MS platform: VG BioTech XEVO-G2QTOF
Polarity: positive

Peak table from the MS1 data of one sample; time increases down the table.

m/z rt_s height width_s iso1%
265.252 659 4.1e2 1 -
254.154 659 3.9e2 2 -
144.977 659 4.9e2 1 -
146.979 659 4.8e2 1 -
377.332 660 7.2e2 2 -
136.022 660 3.5e2 1 -
271.204 660 4.2e2 1 -
100.076 660 3.8e2 1 -
226.177 660 4.5e2 1 -
268.084 660 3.8e2 2 -
295.227 660 5.2e2 2 -
124.084 661 4.1e2 1 -
421.349 661 3.5e2 1 -
225.166 661 5.2e2 1 -
279.231 661 5.9e2 4 -
187.126 661 4.4e2 1 -
153.127 661 3.9e2 4 -
236.150 661 3.5e2 1 -
124.087 661 6.9e2 2 -
100.074 661 4.1e2 2 -
184.137 661 4.3e2 1 -
226.183 661 3.7e2 1 -
146.983 662 4.3e2 1 -
100.076 662 4.3e2 2 -
293.212 662 3.6e2 1 -
315.251 662 5.6e2 2 -
268.274 662 4.4e2 1 -
377.329 662 4.3e2 2 -
240.155 662 7.5e2 1 -
295.225 662 3.7e2 1 -
482.411 662 4.2e2 1 -
315.247 663 4.6e2 1 -
356.349 663 9.5e2 2 -
171.145 663 6.6e2 1 -
255.228 663 3.8e2 1 -
153.130 663 6.0e2 2 -
142.097 663 3.9e2 2 -
240.159 663 5.8e2 2 -
279.233 663 5.7e2 4 -
124.087 663 6.2e2 4 -
295.228 663 3.9e2 1 -
226.181 663 5.5e2 1 -
285.227 664 7.3e2 1 -
240.165 664 5.7e2 1 -
255.232 664 3.8e2 2 -
271.283 664 6.0e2 1 -
187.128 665 4.3e2 3 -
611.311 665 3.8e2 1 -
142.098 665 3.8e2 1 -
354.338 665 3.8e2 1 -
226.181 665 5.7e2 1 -
225.168 665 6.6e2 1 -
295.225 665 3.9e2 2 -
285.218 665 5.1e2 0 -
181.121 665 3.9e2 2 -
284.271 665 4.7e2 1 -
257.260 665 7.4e2 0 -
271.284 665 5.8e2 1 -
149.024 665 7.0e2 4 -
339.344 665 4.4e2 1 -
279.224 666 4.0e2 2 -
293.212 666 3.8e2 2 -
268.082 666 3.7e2 5 -
136.022 666 3.4e2 1 -
620.247 666 7.5e2 1 -
240.165 666 4.5e2 1 -
354.410 666 3.4e2 1 -
284.277 666 5.7e2 1 -
153.128 666 4.4e2 1 -
155.107 667 3.7e2 1 -
124.084 667 3.5e2 1 -
226.177 667 5.5e2 1 -
146.980 667 7.8e2 9 -
235.182 667 5.1e2 2 -
240.159 667 8.2e2 3 -
371.096 667 4.2e2 1 -
202.181 667 4.6e2 1 -
187.123 667 3.8e2 5 -
247.241 667 6.7e2 1 -
207.160 667 4.6e2 5 -
172.134 667 4.5e2 1 -
315.252 667 3.8e2 1 -
371.104 667 3.6e2 1 -
143.120 667 3.4e2 1 -
236.143 668 6.2e2 3 -
202.176 668 4.8e2 1 -
284.280 668 4.5e2 1 -
279.097 668 3.4e2 1 -
226.181 668 5.2e2 1 -
202.180 669 5.6e2 0 -
207.156 669 5.1e2 1 -
142.098 669 4.7e2 1 -
240.158 669 9.0e2 5 -
202.177 669 4.0e2 1 -
621.280 669 3.9e2 1 -
189.963 669 3.5e2 1 -
297.237 669 3.5e2 1 -
391.285 670 3.8e2 2 -
308.293 670 4.2e2 1 -
235.185 670 4.5e2 2 -
170.096 670 3.5e2 2 -
281.241 670 3.6e2 1 -
200.128 670 7.0e2 6 -
338.343 671 8.1e2 1 -
594.277 671 6.6e2 1 -
170.098 671 4.6e2 1 -
200.163 671 4.2e2 4 -
592.264 671 6.2e2 2 -
184.128 671 4.1e2 1 -
281.247 671 6.5e2 2 -
235.180 671 4.5e2 2 -
283.277 671 4.5e2 1 -
256.260 671 3.5e2 2 -
593.254 671 5.2e2 1 -
158.119 671 3.7e2 1 -
240.161 671 8.9e2 4 -
207.158 671 3.5e2 2 -
251.186 672 4.2e2 1 -
589.235 672 4.9e2 2 49
187.125 672 3.6e2 3 -
102.128 672 8.1e2 2 -
589.252 672 4.9e2 2 -
146.980 672 6.1e2 3 -
594.274 672 3.9e2 0 -
354.407 672 3.9e2 1 -
236.143 672 5.7e2 4 -
592.273 672 3.7e2 1 -
281.252 673 6.3e2 1 -
338.346 673 6.2e2 2 -
226.181 673 4.8e2 1 -
235.183 673 4.4e2 1 -
225.169 673 8.9e2 3 -
499.105 673 4.7e2 1 -
391.284 673 3.6e2 2 -
202.179 673 6.0e2 2 -
207.161 673 4.3e2 3 -
149.023 673 4.1e2 2 -
501.096 673 4.0e2 1 -
272.273 673 4.0e2 1 -
270.280 673 3.9e2 2 -
254.153 673 4.8e2 3 -
143.126 673 6.8e2 4 -
189.960 674 3.6e2 1 -
184.135 674 6.4e2 1 -
334.311 674 3.8e2 1 -
501.111 674 3.6e2 1 -
240.159 674 9.4e2 1 -
143.122 674 6.1e2 1 -
142.097 674 4.1e2 1 -
200.162 674 3.8e2 1 -
271.279 675 7.4e2 1 -
240.162 675 7.1e2 0 -
130.159 675 5.5e2 2 -
289.144 675 4.1e2 1 -
111.018 675 5.2e2 1 -
236.145 675 4.8e2 1 -
158.117 675 4.2e2 5 -
207.158 675 3.5e2 1 -
245.112 675 3.5e2 1 -
146.980 675 7.0e2 6 -
202.183 675 5.1e2 1 -
235.181 675 4.4e2 3 -
240.160 676 8.2e2 1 -
871.570 676 4.1e2 1 55
153.138 676 7.7e2 8 -
149.022 676 3.9e2 1 -
422.308 676 5.1e2 1 -
254.154 676 3.9e2 2 -
200.128 676 7.4e2 6 -
225.167 676 9.6e2 3 -
226.180 676 6.4e2 2 -
187.127 676 3.6e2 1 -
236.144 677 6.3e2 4 -
281.251 677 3.5e2 2 -
104.107 677 9.4e2 5 -
207.160 677 3.7e2 2 -
142.101 678 3.8e2 2 -
207.157 678 3.7e2 2 -
245.114 679 4.5e2 3 -
271.275 679 3.9e2 1 -
130.159 679 5.2e2 1 -
384.338 679 5.5e2 1 -
184.133 679 1.0e3 4 17
200.164 680 4.0e2 2 -
153.138 680 7.2e2 5 -
102.128 680 9.0e2 10 -
158.117 680 5.3e2 3 -
225.163 680 6.2e2 1 -
254.153 680 4.6e2 4 -
354.404 680 3.5e2 2 -
143.126 680 9.1e2 8 -
104.107 680 8.2e2 4 -
236.141 681 6.4e2 1 -
130.156 681 4.4e2 1 -
271.276 681 3.7e2 2 -
240.160 681 9.4e2 7 -
422.312 681 5.2e2 1 -
149.024 681 4.3e2 1 -
226.178 681 4.8e2 3 -
202.178 682 4.8e2 1 -
207.160 682 3.8e2 2 -
236.145 682 5.0e2 2 -
565.145 682 3.9e2 3 26
184.133 683 8.2e2 3 -
608.285 683 5.0e2 0 -
200.128 683 9.2e2 13 17
225.167 683 5.9e2 5 -
609.314 683 4.0e2 1 -
234.965 683 3.5e2 2 -
236.141 684 5.2e2 1 -
609.292 684 7.6e2 2 31
153.139 684 6.1e2 8 -
202.178 684 3.9e2 1 -
289.141 684 3.6e2 1 -
236.145 684 4.4e2 1 -
254.154 684 3.8e2 2 -
354.413 684 3.6e2 1 -
645.245 684 7.4e2 2 -
645.261 684 3.7e2 1 -
254.157 685 3.7e2 3 -
609.307 685 6.2e2 2 -
146.980 685 5.6e2 6 -
100.075 685 3.4e2 4 -
565.152 685 4.3e2 3 -
130.157 687 5.2e2 2 -
124.087 687 7.9e2 14 -
171.149 687 7.6e2 7 -
282.295 687 3.4e2 0 -
289.145 687 4.0e2 3 -
235.180 687 3.8e2 1 -
236.962 687 3.4e2 3 -
289.140 687 5.0e2 3 -
158.117 688 3.9e2 6 -
236.143 688 5.4e2 4 -
236.965 688 4.4e2 3 -
187.127 688 4.1e2 1 -
607.289 688 4.9e2 1 63
202.176 688 4.2e2 1 -
285.294 688 4.0e2 1 -
985.631 688 4.0e2 1 -
143.125 689 9.2e2 8 -
245.116 689 7.0e2 2 -
124.086 689 6.9e2 3 -
897.616 689 3.6e2 1 -
392.286 689 1.0e3 1 -
336.318 689 7.2e2 0 -
236.148 689 5.2e2 1 -
430.257 689 4.2e2 1 -
143.128 689 5.2e2 1 -
338.332 689 4.0e2 1 -
431.250 689 3.9e2 1 -
986.664 690 4.4e2 1 -
436.344 690 4.2e2 1 44
337.326 690 4.3e2 2 -
170.095 690 3.6e2 1 -
282.294 690 7.1e2 1 -
225.171 690 5.3e2 1 -
254.155 690 4.3e2 2 -
102.127 690 8.8e2 10 -
337.336 690 4.2e2 1 -
207.158 690 3.7e2 1 -
512.809 690 3.6e2 2 49
430.239 690 6.4e2 1 -
282.303 690 5.9e2 1 -
941.638 690 5.6e2 2 -
942.613 690 3.9e2 2 -
490.292 690 3.6e2 1 -
897.589 690 6.8e2 5 -
202.181 690 5.3e2 4 -
897.613 690 4.7e2 1 -
279.159 690 8.7e2 3 -
985.648 690 7.5e2 4 -
167.034 690 7.2e2 4 -
130.159 690 5.6e2 6 -
430.244 691 7.5e2 1 -
245.113 691 5.7e2 1 -
234.966 691 3.7e2 1 -
942.634 691 4.2e2 3 -
240.159 691 5.7e2 1 -
143.121 691 4.7e2 1 -
898.585 691 4.6e2 2 -
854.574 691 3.6e2 0 -
810.549 691 4.4e2 3 -
225.172 691 4.1e2 1 -
941.613 692 7.7e2 5 -
200.126 692 6.7e2 1 -
854.565 692 4.2e2 1 -
371.312 692 3.7e2 2 -
124.084 692 5.6e2 1 -
677.450 692 3.9e2 1 -
349.176 692 4.1e2 1 -
111.020 692 4.1e2 2 -
985.666 692 4.8e2 1 -
534.318 692 4.0e2 2 41
853.569 692 8.6e2 2 -
153.141 692 4.8e2 1 -
371.317 692 4.1e2 2 29
722.498 692 4.0e2 1 -
501.840 692 3.8e2 4 -
225.167 692 4.3e2 2 -
810.533 692 3.6e2 2 -
338.339 692 7.3e2 3 -
171.151 692 6.3e2 1 -
245.117 692 5.8e2 3 -
158.119 692 3.5e2 1 -
391.276 693 8.6e2 1 -
634.447 693 3.7e2 1 -
853.581 693 6.0e2 1 -
744.585 693 5.5e2 1 -
200.121 693 4.0e2 2 -
391.292 693 7.6e2 1 -
656.534 693 5.7e2 1 -
184.133 693 4.1e2 2 -
289.141 693 5.2e2 2 -
429.251 693 4.8e2 1 -
809.553 693 7.0e2 1 -
128.110 693 6.9e2 1 -
589.425 694 4.8e2 2 -
722.474 694 4.1e2 1 48
700.572 694 5.0e2 1 -
853.565 694 7.8e2 1 -
787.464 694 3.9e2 1 -
810.561 694 4.1e2 1 -
338.340 694 6.6e2 1 -
590.410 694 3.8e2 1 -
723.485 694 3.8e2 1 34
634.436 694 8.1e2 1 35
700.558 694 8.6e2 2 -
184.132 694 6.1e2 1 -
236.143 694 5.1e2 1 -
744.585 694 5.0e2 3 -
941.637 694 4.6e2 1 -
612.509 694 7.7e2 1 -
788.607 694 4.2e2 3 -
391.285 694 8.5e2 1 -
786.442 694 7.3e2 1 -
612.522 694 5.2e2 1 -
568.490 694 4.3e2 2 57
200.127 695 9.3e2 1 -
143.126 695 8.0e2 5 -
766.516 695 6.6e2 3 -
810.540 695 3.9e2 1 -
245.111 695 3.8e2 1 -
590.417 695 5.3e2 2 -
767.509 695 3.8e2 4 -
764.529 695 6.7e2 3 -
721.500 695 9.2e2 2 -
678.450 695 5.0e2 1 -
512.306 695 3.6e2 1 -
102.127 695 9.1e2 7 -
171.153 695 5.0e2 1 -
722.479 695 4.2e2 1 44
457.334 695 4.1e2 1 -
524.454 695 5.9e2 2 -
809.559 695 5.9e2 1 -
552.491 695 4.0e2 1 -
85.079 695 6.9e2 1 12
338.334 695 3.5e2 1 -
633.447 696 9.8e2 1 -
656.536 696 8.0e2 3 -
245.116 696 6.8e2 4 -
678.475 696 4.7e2 0 -
759.427 696 4.6e2 1 -
281.293 696 7.2e2 2 -
700.553 696 5.8e2 0 -
146.978 696 5.4e2 1 -
585.464 696 4.4e2 1 -
941.622 696 3.8e2 2 63
897.595 696 3.7e2 3 -
338.340 696 5.8e2 2 21
585.453 696 5.1e2 1 -
254.154 696 3.5e2 2 26
759.412 696 7.6e2 1 -
678.463 696 5.3e2 1 -
766.527 696 4.9e2 1 -
457.330 696 8.1e2 2 -
612.505 696 6.9e2 1 36
764.520 696 4.4e2 1 -
502.354 696 3.6e2 1 -
236.146 696 4.6e2 2 -
722.493 697 5.5e2 1 -
289.143 697 5.0e2 4 -
546.388 697 4.7e2 3 -
679.349 697 4.1e2 2 -
941.610 697 4.0e2 1 -
354.408 697 3.9e2 1 -
787.455 697 7.2e2 2 -
391.285 697 3.6e2 1 -
612.514 697 5.3e2 1 -
524.450 697 3.7e2 2 -
590.410 697 4.6e2 1 -
633.446 697 6.8e2 2 -
719.378 697 4.6e2 1 -
234.964 697 3.9e2 2 -
656.525 697 5.9e2 2 -
130.158 697 4.4e2 1 -
634.437 698 3.6e2 1 -
413.303 698 5.9e2 3 -
634.451 698 4.3e2 1 -
184.133 698 5.8e2 4 -
